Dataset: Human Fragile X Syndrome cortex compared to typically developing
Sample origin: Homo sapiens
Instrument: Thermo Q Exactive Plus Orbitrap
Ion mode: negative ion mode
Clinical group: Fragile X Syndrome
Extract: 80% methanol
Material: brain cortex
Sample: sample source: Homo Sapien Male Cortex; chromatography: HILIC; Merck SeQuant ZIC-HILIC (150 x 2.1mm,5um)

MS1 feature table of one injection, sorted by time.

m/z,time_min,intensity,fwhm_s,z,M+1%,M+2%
85.028,11.97,2.5e5,12,-,-,-
204.033,11.97,3.7e4,22,-,-,-
173.008,11.99,1.1e5,20,-,-,-
83.024,12.01,1.3e5,20,-,-,-
180.957,12.01,8.1e4,63,-,-,-
122.035,12.01,7.2e4,4,-,-,-
120.995,12.01,7.2e4,17,-,-,-
157.051,12.01,5.3e4,16,-,-,-
95.024,12.01,4.6e4,19,-,-,-
137.035,12.01,4.4e4,13,-,-,-
147.067,12.01,3.8e4,4,-,-,-
131.035,12.01,3.6e4,4,-,-,-
521.984,12.04,1.7e5,20,1,13,6
579.028,12.04,1.2e5,15,1,19,8
543.952,12.04,7.4e4,20,-,-,-
194.939,12.04,5.1e4,52,-,-,-
248.023,12.04,3.9e4,13,-,-,-
204.913,12.06,3.7e4,61,-,-,-
107.035,12.09,3.1e5,20,-,-,-
74.992,12.09,1.7e5,49,-,-,-
145.051,12.09,1.5e5,10,-,-,-
91.029,12.09,9.2e4,10,-,-,-
136.051,12.09,9.0e4,4,-,-,-
92.024,12.09,7.6e4,20,-,-,-
175.062,12.09,4.9e4,22,-,-,-
246.930,12.09,3.5e4,36,-,-,-
143.107,12.11,2.3e5,19,-,-,-
134.959,12.11,3.8e4,77,-,-,-
294.029,12.11,3.5e4,16,-,-,-
188.939,12.14,4.0e4,67,-,-,-
121.028,12.16,2.7e5,28,-,-,-
132.056,12.16,1.5e5,38,-,-,-
90.970,12.16,1.3e5,151,-,-,-
210.931,12.16,3.5e4,52,-,-,-
148.961,12.16,3.4e4,39,-,-,-
286.912,12.16,3.3e4,49,-,-,-
208.934,12.19,7.8e4,77,-,-,-
485.200,12.19,1.2e5,20,1,25,-
96.959,12.21,8.8e4,51,-,-,-
292.892,12.21,4.3e4,35,-,-,-
